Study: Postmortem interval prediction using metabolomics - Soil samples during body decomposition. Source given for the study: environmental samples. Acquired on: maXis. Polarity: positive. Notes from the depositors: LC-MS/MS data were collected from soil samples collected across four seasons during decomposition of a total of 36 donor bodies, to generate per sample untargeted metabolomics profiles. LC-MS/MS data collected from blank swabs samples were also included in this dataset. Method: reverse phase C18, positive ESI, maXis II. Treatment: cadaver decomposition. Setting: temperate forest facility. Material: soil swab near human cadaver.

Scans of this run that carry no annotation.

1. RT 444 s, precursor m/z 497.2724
Ion m/z	RA
85.0673	0.13
93.0546	0.12
123.0798	0.12
153.0955	0.11
163.1035	0.13
183.1745	0.30
189.1126	0.29
191.0749	0.11
193.1296	0.12
195.0642	0.14
203.1487	0.13
211.0185	0.11
277.2151	0.17
278.2196	0.20
295.2297	0.23
296.2291	0.14
297.2323	0.12
385.1415	0.15
441.2193	0.15
495.2296	0.17
495.2919	0.17
497.2707	1.00

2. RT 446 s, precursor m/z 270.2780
Ion m/z	RA
99.0543	0.06
163.1521	0.08
167.1472	0.06
173.1120	0.06
187.1429	0.11
252.2440	0.02
270.2805	1.00

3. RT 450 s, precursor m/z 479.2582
Ion m/z	RA
133.0961	0.06
135.0825	0.07
157.1226	0.06
171.1241	0.09
195.1361	0.06
225.1044	0.06
259.1859	0.08
279.1934	0.06
283.1631	0.07
305.1296	0.06
307.2464	0.07
319.2197	0.07
367.1239	0.09
379.1767	0.07
412.3203	0.08
413.3436	0.07
423.1958	0.27
426.3351	0.06
440.2920	0.06
461.3624	0.11
477.2999	0.15
479.2581	1.00

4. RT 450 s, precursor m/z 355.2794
Ion m/z	RA
127.0867	0.16
135.0771	0.09
167.0842	0.23
230.1185	0.20
240.2107	0.25
279.3105	0.15
289.2616	0.18
315.2942	0.34
319.2895	0.09
331.3015	1.00
332.3167	0.30
333.3177	0.28
335.3010	0.35
337.3089	0.29
338.2458	0.26
353.2118	0.55
353.2614	0.26

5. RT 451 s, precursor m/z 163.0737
Ion m/z	RA
105.0320	0.34
163.0715	1.00

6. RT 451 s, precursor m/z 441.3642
Ion m/z	RA
178.1686	0.29
191.1532	0.25
211.2059	0.30
213.1701	0.29
231.0839	0.31
232.1870	0.36
232.2091	0.30
233.0837	0.38
237.1572	0.39
257.2271	0.34
283.1671	0.29
303.1861	0.28
313.2155	0.34
405.3436	0.47
407.3336	0.46
413.3328	0.31
422.3179	0.34
423.2860	0.31
423.3533	0.76
424.3121	0.32
439.3547	0.32
441.3672	1.00

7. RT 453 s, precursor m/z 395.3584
Ion m/z	RA
121.0835	0.11
133.0858	0.10
133.1049	0.11
135.1127	0.12
149.1270	0.13
186.1387	0.11
201.1609	0.15
204.1039	0.14
253.2171	0.10
300.2757	0.11
321.3282	0.17
331.2523	0.14
338.1091	0.13
359.2950	0.12
362.2650	0.10
362.2976	0.11
376.3446	0.11
380.2950	0.11
393.2794	0.13
393.3054	0.15
393.3270	0.12
395.3622	1.00

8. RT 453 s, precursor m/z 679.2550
Ion m/z	RA
105.0355	0.02
193.0918	0.04
337.0029	0.03
337.1021	0.41
338.1033	0.07
365.1344	1.00
365.7039	0.03
366.1389	0.19
367.1385	0.04
379.2574	0.02
461.2744	0.03
676.4911	0.02
677.4176	0.03

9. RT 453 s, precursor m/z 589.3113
Ion m/z	RA
115.0755	0.15
117.0895	0.52
158.0833	0.14
163.0507	0.18
173.1171	0.16
175.1245	0.31
195.1512	0.14
209.0447	0.14
215.0704	0.14
224.1645	0.14
233.1777	0.40
279.2323	0.17
291.1895	0.15
323.1480	0.19
357.2699	0.15
379.2002	0.19
397.2182	0.44
411.3580	0.47
533.2624	0.14
587.3474	0.44
587.4105	1.00
589.3129	0.71

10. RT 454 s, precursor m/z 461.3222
Ion m/z	RA
113.0498	0.34
141.1276	0.28
173.0944	0.52
199.1092	0.29
203.1850	0.31
223.1132	0.35
233.1872	0.34
235.1993	0.29
247.2321	0.29
287.2004	0.33
381.3515	0.31
391.3435	0.34
409.3488	0.29
415.2507	0.41
415.3138	0.33
415.3577	0.40
417.3297	0.34
427.3622	0.79
442.3911	0.29
445.3695	1.00
446.3611	0.47
459.2995	0.94

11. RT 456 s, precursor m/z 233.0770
Ion m/z	RA
97.0955	0.44
146.0395	0.79
159.0820	1.00

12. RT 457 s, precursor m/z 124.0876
Ion m/z	RA
123.1266	0.22
124.0427	0.18
124.0871	1.00
124.4086	0.06

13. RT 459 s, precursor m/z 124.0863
Ion m/z	RA
123.0633	0.07
123.0856	0.12
123.1001	0.09
124.0570	0.31
124.0859	1.00

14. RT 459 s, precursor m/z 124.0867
Ion m/z	RA
123.1176	0.15
124.0533	0.16
124.0838	1.00
124.1571	0.24

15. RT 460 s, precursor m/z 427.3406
Ion m/z	RA
95.0742	0.04
153.1664	0.04
161.1321	0.03
167.0686	0.04
179.1096	0.05
181.1003	0.05
187.1421	0.03
189.1190	0.03
199.8022	0.04
217.1516	0.04
257.1465	0.04
265.2457	0.04
281.2041	0.04
301.2422	0.04
325.2010	0.04
329.3064	0.03
349.1713	0.04
389.2308	0.05
410.3124	0.04
425.2560	0.04
425.3364	0.10
427.3362	1.00

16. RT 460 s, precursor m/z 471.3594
Ion m/z	RA
74.9265	0.05
95.0892	0.10
122.8902	0.06
179.1708	0.05
203.0843	0.05
203.1046	0.06
214.1207	0.06
217.1559	0.05
251.0862	0.05
259.1631	0.07
273.1822	0.04
327.1509	0.05
365.3017	0.04
427.2766	0.05
434.3627	0.05
452.3382	0.05
453.1549	0.04
453.3221	0.09
453.3586	0.05
468.3277	0.05
469.3443	0.06
471.3616	1.00

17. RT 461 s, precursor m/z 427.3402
Ion m/z	RA
141.1278	0.06
177.1612	0.05
180.9903	0.05
189.1618	0.04
191.1772	0.05
209.1347	0.05
231.1125	0.05
237.0580	0.05
239.1680	0.05
258.2253	0.06
279.2080	0.04
280.2716	0.04
325.1810	0.05
329.2899	0.04
355.2885	0.05
392.3725	0.06
393.3611	0.04
408.2991	0.05
409.3246	0.06
425.3403	0.12
425.3851	0.04
427.3398	1.00

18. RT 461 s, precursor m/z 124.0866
Ion m/z	RA
123.0382	0.10
123.0867	0.14
124.0891	1.00

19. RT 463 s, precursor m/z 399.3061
Ion m/z	RA
81.0732	0.22
99.0778	0.15
111.1111	0.22
113.0442	0.21
125.0620	0.76
141.0126	0.16
143.0676	0.24
169.0099	0.16
209.1450	0.14
216.1211	0.16
231.1389	0.16
239.2111	0.12
239.2267	0.16
271.2299	0.14
272.0881	0.14
301.2464	0.14
357.2914	0.14
381.2780	0.32
381.3194	0.15
382.3489	0.19
397.3128	0.24
399.3012	1.00

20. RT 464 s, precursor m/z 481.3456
Ion m/z	RA
97.0965	0.03
179.0237	0.03
180.9917	0.03
185.1286	0.03
189.1099	0.04
195.0849	0.04
219.1441	0.04
227.1254	0.06
237.0424	0.03
249.1229	0.03
267.1696	0.03
295.2646	0.03
325.1647	0.04
355.3131	0.03
367.1821	0.06
439.3054	0.03
450.3429	0.03
466.3728	0.04
478.2812	0.03
479.2594	0.05
479.3452	0.08
481.3442	1.00

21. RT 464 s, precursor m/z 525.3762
Ion m/z	RA
189.0991	0.10
189.1752	0.07
193.1189	0.07
197.1401	0.08
223.0394	0.09
255.1700	0.07
263.0661	0.14
267.1256	0.08
268.1975	0.08
299.2658	0.11
357.1119	0.08
410.3060	0.09
423.2484	0.10
464.2919	0.11
483.3916	0.11
506.3647	0.09
508.3556	0.09
509.3919	0.08
511.4254	0.08
523.2191	0.07
523.2596	0.25
523.3637	1.00

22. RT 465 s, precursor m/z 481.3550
Ion m/z	RA
98.0725	0.17
125.0971	0.23
169.2066	0.11
171.0996	0.21
188.1134	0.12
189.1161	0.33
190.1064	0.11
223.0212	0.12
223.1363	0.14
225.1121	0.17
239.1383	0.14
239.2211	0.12
291.1826	0.15
307.2667	0.14
328.2878	0.13
365.1951	0.11
438.2061	0.12
461.3073	0.16
479.2089	0.12
479.3265	0.13
479.3551	0.15
481.3521	1.00

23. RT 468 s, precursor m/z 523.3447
Ion m/z	RA
95.0754	0.91
139.0606	0.52
141.0613	0.49
163.1198	0.47
173.1317	0.79
183.1007	0.36
183.2142	0.42
203.0661	0.45
219.0258	0.55
263.0696	0.49
275.9116	0.38
278.2094	0.42
291.1617	0.36
295.2240	0.50
309.2226	0.51
325.2043	0.43
328.2305	0.36
377.2742	0.41
425.2411	0.37
505.4112	0.57
521.3005	1.00
521.3435	0.70

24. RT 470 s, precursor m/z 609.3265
Ion m/z	RA
185.0842	0.07
191.1132	0.09
226.0629	0.08
226.1451	0.08
253.0658	0.08
263.0003	0.07
267.1131	0.08
277.2234	0.08
293.1397	0.08
299.1792	0.08
337.2342	0.07
344.2763	0.09
379.2553	0.07
424.1234	0.08
427.3780	0.09
437.3406	0.07
445.2797	0.08
503.3379	0.07
553.2505	0.13
607.4133	0.17
607.4680	0.14
609.3267	1.00

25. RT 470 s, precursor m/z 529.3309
Ion m/z	RA
189.1119	0.14
223.0190	0.27
223.0521	0.15
227.1270	0.16
233.0710	0.16
241.0628	0.17
251.0566	0.71
252.0575	0.30
269.0640	1.00
287.0695	0.17
325.1189	0.69
326.1517	0.14
327.2001	0.18
340.3130	0.13
353.1909	0.22
372.1995	0.15
381.1942	0.39
400.2058	0.24
428.2339	0.14
485.3478	0.20
509.3768	0.20
527.4348	0.19

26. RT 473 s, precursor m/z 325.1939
Ion m/z	RA
83.0490	0.11
97.0994	0.09
111.0810	0.07
138.9768	0.06
149.1269	0.07
205.1862	0.10
239.1372	0.07
266.9928	0.04
270.1227	0.06
284.3065	0.07
307.1411	0.05
308.2360	0.06
323.2087	0.05
325.1943	1.00

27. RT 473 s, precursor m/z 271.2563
Ion m/z	RA
89.0651	0.25
97.0558	0.64
131.1069	1.00
251.2301	0.61
254.2343	0.53

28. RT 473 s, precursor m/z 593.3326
Ion m/z	RA
101.0616	0.17
107.0907	0.12
109.0990	0.07
125.0650	0.09
201.0776	0.08
227.1352	0.07
272.2107	0.06
293.2119	0.13
295.2128	0.15
297.1761	0.07
311.2534	0.07
337.0885	0.06
405.3698	0.06
537.1958	0.11
537.2336	0.11
537.2783	0.16
555.4138	0.08
590.3242	0.07
591.3141	0.09
591.4270	0.12
591.4677	0.07
593.3353	1.00

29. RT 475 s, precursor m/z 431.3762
Ion m/z	RA
95.0875	0.26
177.1636	0.19
178.1055	0.18
179.1158	0.22
205.1924	0.27
208.2142	0.19
252.1846	0.41
269.2065	0.21
271.2218	0.25
275.2715	0.23
285.2396	0.22
309.2166	0.19
321.2678	0.20
345.2372	0.19
383.3457	0.25
393.3237	0.18
411.3290	0.33
411.3675	0.37
413.3726	1.00
414.3438	0.22
429.3235	0.22
429.3727	0.34

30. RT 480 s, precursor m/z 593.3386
Ion m/z	RA
109.1079	0.06
161.1000	0.07
183.1006	0.11
199.1300	0.06
251.1279	0.07
279.2233	0.05
285.1375	0.08
295.2021	0.07
296.1936	0.07
311.2127	0.05
323.1503	0.05
381.1391	0.05
463.2251	0.05
464.1857	0.07
491.1913	0.05
537.2695	0.06
538.2429	0.05
539.2595	0.05
539.2919	0.05
551.3763	0.06
591.3929	0.06
593.3302	1.00

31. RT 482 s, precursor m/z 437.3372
Ion m/z	RA
171.1164	0.01
177.1593	0.02
183.1087	0.01
187.1080	0.02
190.1381	0.02
211.1108	0.02
231.1378	0.02
239.1860	0.02
240.1797	0.02
253.1936	0.01
264.1063	0.01
265.1706	0.01
283.2204	0.01
333.2552	0.01
365.2853	0.01
389.2710	0.02
401.3048	0.02
419.3337	0.03
420.3794	0.02
421.3493	0.01
422.3655	0.02
437.3396	1.00

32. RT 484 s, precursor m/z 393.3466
Ion m/z	RA
84.0880	0.18
95.0859	0.26
97.0824	0.16
105.0731	0.18
117.0588	0.17
123.1200	0.12
145.1032	0.23
159.1182	0.23
161.1330	0.18
175.1369	0.14
179.1813	0.15
201.1615	0.16
234.2283	0.13
247.1760	0.16
253.2051	0.19
255.2059	0.18
275.2660	0.14
281.2253	0.12
287.2357	0.14
287.2783	0.15
391.3572	0.12
393.3480	1.00

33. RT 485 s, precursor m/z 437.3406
Ion m/z	RA
95.0849	0.03
159.1175	0.02
162.1340	0.02
186.1027	0.02
197.1282	0.03
203.1589	0.03
215.1479	0.02
216.1469	0.02
233.1379	0.03
240.1509	0.03
249.1499	0.02
253.1976	0.02
259.2331	0.03
265.1536	0.03
299.2360	0.04
311.1978	0.02
368.3073	0.03
419.3203	0.04
420.3137	0.02
435.2696	0.04
435.3274	0.03
437.3406	1.00

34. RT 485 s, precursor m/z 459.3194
Ion m/z	RA
113.0612	0.03
119.0890	0.06
122.9205	0.04
189.1622	0.05
207.2071	0.03
217.1083	0.04
219.2072	0.05
235.2008	0.05
253.2018	0.03
309.2788	0.03
411.3690	0.04
421.3445	0.05
429.2523	0.03
439.3268	0.10
439.3612	0.23
440.3570	0.06
441.3413	0.03
442.3496	0.03
457.2417	0.04
457.3436	0.17
457.3791	0.19
459.3209	1.00

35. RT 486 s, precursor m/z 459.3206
Ion m/z	RA
92.0609	0.13
107.0832	0.25
161.0794	0.18
171.1182	0.19
175.1463	0.21
191.1495	0.15
191.1761	0.11
222.1865	0.14
301.2200	0.23
309.2717	0.11
310.2862	0.16
318.1269	0.12
343.2560	0.11
394.3562	0.13
405.2296	0.12
411.3458	0.14
412.3313	0.11
422.4365	0.18
439.3592	0.54
456.3636	0.14
457.3488	0.80
459.3268	1.00

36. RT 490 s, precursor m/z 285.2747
Ion m/z	RA
95.0868	0.21
115.0727	0.08
117.0976	0.10
159.1282	0.09
183.1049	0.07
285.2749	1.00

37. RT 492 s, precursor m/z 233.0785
Ion m/z	RA
232.2171	0.09
232.9980	0.11
233.0163	0.10
233.0442	0.24
233.0783	1.00

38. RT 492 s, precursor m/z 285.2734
Ion m/z	RA
89.0556	0.09
97.0513	0.18
177.1602	0.05
265.2517	0.15
285.2772	1.00

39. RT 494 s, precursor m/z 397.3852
Ion m/z	RA
81.0555	0.15
107.0739	0.12
109.1003	0.12
139.1501	0.13
147.1100	0.13
151.1598	0.13
176.1242	0.13
189.1589	0.26
201.1412	0.22
204.1779	0.12
217.2012	0.18
219.2164	0.12
229.1851	0.11
243.1858	0.14
257.2240	0.11
267.0995	0.13
287.2620	0.15
361.2292	0.12
395.3074	0.17
395.3518	0.16
395.3777	0.15
397.3851	1.00

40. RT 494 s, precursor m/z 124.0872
Ion m/z	RA
123.0867	0.21
124.0605	0.11
124.0875	1.00

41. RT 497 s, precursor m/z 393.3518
Ion m/z	RA
83.0763	0.11
83.0902	0.11
93.0616	0.11
123.1160	0.11
139.1500	0.13
147.0994	0.13
150.0265	0.08
157.0989	0.18
165.1365	0.09
173.1214	0.17
185.1322	0.10
187.1481	0.11
253.1425	0.12
253.1739	0.09
254.1730	0.17
255.1873	0.10
273.1532	0.18
295.2222	0.09
309.2495	0.09
310.2592	0.13
391.3927	0.14
393.3533	1.00

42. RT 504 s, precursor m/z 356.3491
Ion m/z	RA
93.0633	0.91
99.0732	0.44
109.0698	0.83
119.0887	1.00
122.0922	0.94
141.1518	0.44
169.1877	0.56
178.1692	0.61
184.1785	0.42
185.1048	0.66
193.1913	0.84
245.2267	0.60
281.2425	0.76
303.3020	0.66
313.3177	0.40
321.3329	0.76
336.3212	0.41
337.2619	0.35
338.3292	0.44
339.9428	0.25
340.0848	0.45

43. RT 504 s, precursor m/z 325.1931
Ion m/z	RA
99.0378	0.90
147.0864	0.58
149.1302	1.00
209.1724	0.71
269.1389	0.45
279.2334	0.48
285.7835	0.80
307.2089	0.54
308.2889	0.32

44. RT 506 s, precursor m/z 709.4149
Ion m/z	RA
163.1161	0.03
291.2215	0.02
357.2161	0.03
365.1212	0.05
449.2074	0.04
483.3532	0.02
521.1949	0.03
522.1928	0.02
549.2628	0.02
579.2424	0.02
580.2579	0.02
607.3394	0.02
635.3409	0.02
651.3429	0.05
652.3298	0.03
653.3234	0.04
654.3152	0.03
654.3497	0.02
707.2518	0.04
707.3973	0.80
707.4855	0.04
709.4114	1.00

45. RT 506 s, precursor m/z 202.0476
Ion m/z	RA
167.0806	0.23
174.0422	0.35
202.0467	1.00

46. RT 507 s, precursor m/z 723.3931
Ion m/z	RA
126.0641	0.05
151.1358	0.03
291.0832	0.04
323.1434	0.03
326.1908	0.03
337.0970	0.06
347.1510	0.03
421.2170	0.05
465.2114	0.10
495.1838	0.04
499.1518	0.06
555.2018	0.07
611.2581	0.05
612.1469	0.04
613.2856	0.03
667.2991	0.10
667.3229	0.09
668.2978	0.04
668.3481	0.07
720.4960	0.04
721.4130	0.15
723.3925	1.00

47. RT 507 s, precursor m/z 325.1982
Ion m/z	RA
109.0994	0.12
111.1140	0.08
287.2190	0.07
291.1849	0.07
307.0764	0.07
307.1877	0.07
309.1346	0.08
323.0863	0.08
323.2258	0.09
325.2030	1.00

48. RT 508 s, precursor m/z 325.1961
Ion m/z	RA
111.0851	0.11
170.1153	0.09
171.1133	0.09
196.0228	0.04
241.1956	0.10
269.1121	0.08
322.7425	0.05
323.1881	0.09
323.3144	0.05
325.1983	1.00

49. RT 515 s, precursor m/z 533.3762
Ion m/z	RA
151.0989	0.05
185.1297	0.05
209.0746	0.04
275.0562	0.06
293.1937	0.03
319.2301	0.05
337.1262	0.04
359.1848	0.03
377.2239	0.04
386.0815	0.07
414.3788	0.04
426.7935	0.02
447.7360	0.02
473.3657	0.03
476.3659	0.02
477.3912	0.03
487.3139	0.02
517.4692	0.03
531.3090	0.04
531.3654	0.03
531.4242	0.04
533.3808	1.00

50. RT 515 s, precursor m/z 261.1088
Ion m/z	RA
244.0671	1.00

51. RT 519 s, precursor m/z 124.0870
Ion m/z	RA
107.0639	0.02
117.4157	0.01
124.0866	1.00

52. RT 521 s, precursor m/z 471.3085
Ion m/z	RA
81.0726	0.77
143.1046	0.47
180.9891	0.57
183.1187	0.88
227.1386	0.67
236.2230	0.63
239.2432	0.84
251.2685	0.53
255.2395	0.48
265.2460	0.58
295.2642	0.21
302.1660	0.47
337.1026	0.38
386.1668	0.41
431.4994	0.14
433.3656	0.79
439.3550	0.64
451.4320	0.15
452.2937	0.41
453.4616	0.70
455.3788	0.65
469.3622	1.00

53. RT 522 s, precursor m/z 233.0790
Ion m/z	RA
205.9995	1.00

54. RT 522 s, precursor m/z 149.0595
Ion m/z	RA
105.0280	1.00

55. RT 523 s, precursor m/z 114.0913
Ion m/z	RA
114.0623	0.15
114.0927	1.00

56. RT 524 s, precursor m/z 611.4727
Ion m/z	RA
91.0611	0.02
187.1230	0.02
191.1811	0.02
199.1425	0.03
279.2048	0.02
282.2341	0.02
285.2128	0.02
293.1610	0.02
301.2522	0.02
339.2753	0.02
405.3447	0.03
423.2514	0.04
423.3604	1.00
424.2685	0.04
424.3599	0.25
425.3722	0.10
591.4566	0.03
608.4720	0.03
609.4410	0.02
609.4727	0.04

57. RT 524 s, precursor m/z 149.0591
Ion m/z	RA
105.0383	0.23
149.0592	1.00

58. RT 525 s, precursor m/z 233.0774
Ion m/z	RA
232.1404	0.17
232.1572	0.12
233.0155	0.13
233.0743	1.00

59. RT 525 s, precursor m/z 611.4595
Ion m/z	RA
147.1214	0.07
161.1323	0.09
177.1581	0.05
189.1170	0.06
211.1382	0.06
235.1983	0.05
247.2136	0.06
295.1904	0.19
321.1855	0.07
339.2246	0.05
348.2604	0.05
367.2439	0.07
405.3433	0.06
423.2391	0.08
423.2886	0.11
423.3605	1.00
424.3637	0.35
425.3711	0.20
574.4366	0.06
608.4044	0.06
608.4908	0.06
609.5131	0.08

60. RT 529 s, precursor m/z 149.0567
Ion m/z	RA
80.9508	1.00
